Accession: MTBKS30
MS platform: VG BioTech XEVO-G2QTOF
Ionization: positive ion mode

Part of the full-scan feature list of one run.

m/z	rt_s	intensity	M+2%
336.845	47	6.0e2	-
574.757	47	5.6e2	-
489.797	47	5.0e2	-
490.790	47	1.5e3	-
324.863	47	7.4e2	-
336.841	47	6.9e2	-
189.161	48	5.6e2	-
546.722	48	5.0e2	-
740.676	48	1.0e3	54
658.718	48	8.8e2	-
742.685	48	5.7e2	-
546.738	48	5.4e2	-
572.750	48	9.9e2	-
910.604	48	5.2e2	-
442.802	48	8.9e2	-
963.545	48	7.1e2	-
543.729	48	6.2e2	-
1046.525	48	6.7e2	-
146.165	48	5.4e2	-
223.026	48	4.9e2	-
1132.471	49	1.4e3	-
1047.498	49	1.1e3	-
963.528	49	1.0e3	-
1216.413	49	9.6e2	-
526.758	49	8.8e2	-
962.569	49	8.2e2	-
1342.373	49	5.5e2	-
1384.316	49	5.4e2	-
1049.511	49	5.0e2	-
1005.517	49	1.1e3	54
189.160	49	8.9e2	-
274.874	49	8.7e2	-
1173.441	49	7.6e2	81
922.563	49	7.6e2	-
921.570	49	6.4e2	-
1298.397	49	5.2e2	-
461.771	49	5.0e2	-
796.619	49	1.2e3	-
921.549	49	8.6e2	-
1300.366	49	7.9e2	-
882.573	49	6.5e2	-
1046.501	49	1.5e3	-
1300.390	49	1.3e3	-
320.864	49	1.2e3	-
1130.466	49	1.1e3	-
1089.484	49	1.0e3	-
376.808	49	9.3e2	-
1214.430	49	8.5e2	-
1090.468	49	7.7e2	39
1215.418	49	7.1e2	-
210.885	49	6.8e2	-
1302.373	49	5.5e2	-
882.557	49	5.2e2	-
1382.339	49	5.0e2	-
462.768	49	1.6e3	-
1216.426	49	1.1e3	48
965.539	49	8.5e2	-
442.790	49	6.6e2	-
1218.407	49	6.4e2	-
1385.346	49	6.2e2	-
1049.479	49	6.1e2	-
1089.467	49	5.9e2	-
923.567	49	5.1e2	-
1132.460	49	1.4e3	50
1259.403	49	5.3e2	-
1384.365	49	8.2e2	-
630.695	49	5.0e2	-
1090.490	49	7.1e2	-
1131.470	49	5.9e2	-
798.611	49	5.2e2	-
1301.395	49	4.9e2	-
380.768	50	1.2e3	-
632.653	50	7.4e2	-
464.730	50	6.4e2	-
601.771	50	5.2e2	-
462.856	50	1.4e3	-
249.040	50	8.9e2	-
880.656	50	5.6e2	-
382.765	50	5.8e2	-
546.803	50	5.0e2	-
249.043	50	8.4e2	-
296.807	50	8.0e2	-
714.820	50	7.6e2	-
265.926	50	6.8e2	-
642.811	50	5.6e2	-
560.832	50	5.4e2	-
714.837	50	1.1e3	-
251.034	50	1.1e3	-
558.836	50	1.1e3	-
630.859	50	9.0e2	-
642.788	50	9.0e2	-
349.884	50	7.3e2	-
474.870	50	7.1e2	-
296.802	50	5.8e2	-
466.818	50	5.5e2	-
632.867	50	5.3e2	-
728.843	50	7.9e2	-
247.913	50	5.9e2	-
308.950	50	5.9e2	-
191.947	50	5.2e2	-
464.942	50	5.0e2	-
644.875	50	6.1e2	-
646.971	50	5.8e2	-
548.994	50	1.4e3	-
198.053	50	1.1e3	-
105.111	50	9.8e2	-
417.927	50	6.1e2	-
384.851	50	5.4e2	-
552.866	51	8.4e2	-
379.964	51	7.9e2	-
565.008	51	6.5e2	-
384.856	51	5.0e2	-
213.078	51	9.8e2	-
562.990	51	9.4e2	-
733.018	51	8.8e2	-
145.145	51	7.4e2	-
417.913	51	6.5e2	-
566.882	51	6.2e2	-
408.019	51	5.3e2	-
407.010	51	1.6e3	-
186.042	51	6.4e2	-
105.115	51	6.2e2	-
380.064	51	5.3e2	-
342.106	51	1.3e3	-
177.095	51	1.0e3	-
134.044	51	1.0e3	-
168.007	51	9.8e2	-
331.101	51	7.3e2	-
140.071	51	1.4e3	-
156.077	51	5.5e2	-
298.991	51	9.9e2	-
382.083	52	8.2e2	-
306.166	52	1.2e3	-
88.040	52	6.7e2	-
106.050	52	1.1e3	-
74.025	52	8.7e2	-
124.076	52	1.1e3	-
279.132	52	8.3e2	-
98.061	52	6.9e2	-
475.176	52	6.4e2	-
132.113	52	1.0e3	-
115.087	52	1.5e3	-
85.049	52	6.5e2	-
162.111	52	5.5e2	-
277.142	52	5.1e2	-
503.095	53	9.5e2	-
382.078	53	6.8e2	-
382.083	53	6.5e2	-
298.993	53	1.3e3	-
214.061	53	5.4e2	-
394.979	53	1.3e3	-
394.986	53	1.2e3	-
299.001	54	8.3e2	-
219.025	54	5.1e2	-
235.023	54	5.7e2	-
455.115	54	1.0e3	-
285.013	54	7.0e2	-
109.027	54	6.5e2	-
304.151	54	8.5e2	-
100.076	54	5.0e2	-
455.122	54	1.1e3	-
113.000	55	1.3e3	-
119.034	55	1.2e3	-
151.079	55	9.0e2	-
158.961	55	5.4e2	-
202.951	55	5.2e2	-
259.130	55	9.2e2	-
382.019	55	5.4e2	-
307.043	55	6.5e2	-
293.064	55	1.4e3	-
302.027	55	1.3e3	-
335.978	55	1.2e3	-
263.994	55	5.7e2	-
191.102	55	5.3e2	-
128.106	56	8.8e2	-
173.021	56	8.1e2	-
189.039	56	7.9e2	-
536.010	56	7.2e2	-
308.112	56	5.6e2	-
134.046	56	9.7e2	-
495.013	56	8.8e2	-
528.048	56	6.0e2	-
87.054	56	5.7e2	-
191.105	56	4.9e2	-
475.176	56	1.6e3	-
490.178	56	1.1e3	-
161.093	56	1.0e3	-
186.078	56	5.9e2	-
279.056	56	5.5e2	-
322.150	56	4.8e2	-
396.039	56	1.3e3	-
144.065	56	7.1e2	-
308.108	56	6.4e2	-
783.206	56	6.0e2	-
188.114	56	5.4e2	-
394.054	56	5.3e2	-
225.017	56	7.5e2	-
439.053	56	6.4e2	-
837.141	56	6.2e2	-
229.054	56	5.6e2	-
783.219	56	4.9e2	-
306.004	56	1.2e3	-
93.034	56	1.1e3	-
101.060	56	1.0e3	-
343.125	56	1.0e3	-
385.140	56	7.6e2	-
588.097	56	6.3e2	-
128.108	56	1.2e3	-
558.090	56	9.4e2	-
495.020	56	6.8e2	-
494.007	56	6.0e2	-
441.098	56	5.8e2	-
543.119	56	5.4e2	-
286.094	57	1.6e3	-
351.071	57	1.1e3	-
142.123	57	9.9e2	-
258.107	57	7.8e2	-
131.056	57	7.7e2	-
128.041	57	6.5e2	-
385.132	57	6.2e2	-
837.120	57	5.3e2	-
397.047	57	5.2e2	-
143.082	57	5.2e2	-
476.176	57	5.0e2	-
204.087	57	1.5e3	-
158.053	57	1.5e3	-
836.128	57	1.1e3	-
630.112	57	6.4e2	-
186.074	57	5.7e2	-
152.061	57	5.6e2	-
294.003	57	5.0e2	-
161.098	57	7.0e2	-
264.074	57	5.2e2	-
158.081	57	4.8e2	-
269.150	57	1.2e3	-
576.100	57	1.1e3	-
133.142	57	1.0e3	-
99.044	57	6.9e2	-
414.045	57	5.8e2	-
102.058	57	5.4e2	-
141.103	57	5.2e2	-
405.017	57	4.8e2	-
148.097	57	1.4e3	-
274.104	57	1.3e3	-
166.086	57	1.2e3	-
263.084	57	8.2e2	-
187.001	57	8.1e2	-
109.029	57	7.5e2	-
189.123	57	6.3e2	-
332.128	57	6.0e2	-
140.043	57	1.2e3	-
163.061	57	1.0e3	-
476.168	57	8.8e2	-
143.034	57	8.6e2	-
148.081	57	5.3e2	-
249.122	57	5.3e2	-
259.089	57	4.8e2	-
738.152	57	1.2e3	-
102.055	57	8.8e2	-
212.102	57	5.8e2	-
204.123	57	4.8e2	-
144.102	57	1.2e3	-
279.050	57	1.0e3	-
256.082	57	9.4e2	-
738.142	57	9.0e2	-
558.085	57	8.1e2	-
131.054	57	6.9e2	-
426.046	58	1.5e3	-
543.133	58	1.4e3	-
646.258	58	1.1e3	-
168.052	58	5.5e2	-
84.081	58	5.2e2	-
588.108	58	5.0e2	-
115.039	58	1.6e3	-
275.993	58	1.4e3	-
251.140	58	9.3e2	-
128.071	58	9.2e2	-
146.047	58	8.4e2	-
363.092	58	5.6e2	-
186.078	58	5.0e2	-
171.029	58	4.9e2	-
146.093	58	1.2e3	-
335.978	58	1.1e3	-
256.085	58	9.9e2	-
332.564	58	7.0e2	-
258.125	58	5.8e2	-
475.177	58	1.4e3	-
152.057	58	1.1e3	-
128.037	58	8.9e2	-
263.089	58	7.5e2	-
217.081	58	6.1e2	-
351.069	58	1.2e3	-
150.079	58	6.9e2	-
249.122	58	6.8e2	-
160.109	58	1.1e3	-
305.026	58	5.6e2	-
476.161	58	5.2e2	-
588.097	58	6.2e2	-
494.011	58	6.0e2	-
306.005	58	8.9e2	-
161.097	58	5.6e2	-
619.216	58	4.8e2	-
136.077	58	1.2e3	-
336.014	59	1.2e3	-
231.098	59	5.3e2	-
176.092	59	9.7e2	-
263.085	59	6.7e2	-
247.057	59	5.3e2	-
414.052	59	4.9e2	-
169.036	59	5.2e2	-
143.036	59	8.6e2	-
495.013	59	8.4e2	-
380.003	59	8.0e2	-
228.053	59	6.3e2	-
619.211	59	5.8e2	-
72.081	59	1.5e3	-
396.037	59	8.8e2	-
128.035	59	6.4e2	-
258.106	59	6.6e2	-
381.008	59	5.7e2	-
277.033	60	1.2e3	-
258.126	60	5.1e2	-
405.010	60	1.6e3	-
84.047	60	5.9e2	-
277.973	60	5.4e2	-
332.565	60	5.2e2	-
291.048	60	5.9e2	-
174.075	60	5.5e2	-
187.002	60	4.8e2	-
175.057	60	6.2e2	-
275.990	61	6.8e2	-
332.562	61	5.2e2	-
205.952	61	6.7e2	-
335.976	62	7.8e2	-
194.076	62	5.4e2	-
146.117	62	7.0e2	-
246.061	62	5.0e2	-
664.119	62	5.9e2	-
380.008	62	5.1e2	-
174.078	62	5.7e2	-
336.020	63	7.9e2	-
205.956	63	6.3e2	-
129.017	63	5.3e2	-
145.050	63	5.2e2	-
495.007	63	5.1e2	-
160.061	63	6.5e2	-
175.025	63	5.3e2	-
275.997	63	5.0e2	-
205.948	65	1.1e3	-
160.060	65	9.1e2	-
141.957	65	5.5e2	-
116.072	66	7.3e2	-
277.937	66	9.2e2	-
322.972	66	5.7e2	-
102.055	67	7.8e2	-
321.962	67	7.3e2	-
89.023	67	5.2e2	-
322.968	68	5.9e2	-
205.951	68	1.6e3	-
147.075	68	1.1e3	-
111.045	68	5.8e2	-
175.023	68	6.5e2	-
405.008	69	5.8e2	-
147.064	69	5.3e2	-
130.967	70	5.4e2	-
393.984	70	5.3e2	-
335.977	71	6.6e2	-
393.989	71	6.2e2	-
130.124	72	1.0e3	-
202.952	72	8.1e2	-
335.943	72	7.2e2	-
72.081	72	5.7e2	-
263.017	72	5.4e2	-
230.991	73	8.7e2	-
201.955	73	6.1e2	-
174.077	73	1.0e3	-
124.039	73	7.1e2	-
175.024	73	1.0e3	-
202.955	73	5.4e2	-
136.063	74	7.0e2	-
152.057	74	8.4e2	-
256.083	74	5.2e2	-
438.978	74	6.0e2	-
230.991	74	8.8e2	-
193.071	74	7.5e2	-
147.076	74	7.1e2	-
130.021	74	4.9e2	-
152.056	75	5.5e2	-
146.092	75	9.5e2	-
335.943	75	8.8e2	-
437.974	75	1.3e3	-
146.118	75	7.4e2	-
141.959	76	6.2e2	-
193.068	77	5.0e2	-
166.087	77	1.2e3	-
160.061	77	7.6e2	-
133.061	77	6.2e2	-
277.037	77	4.8e2	-
160.098	77	8.6e2	-
193.073	77	6.0e2	-
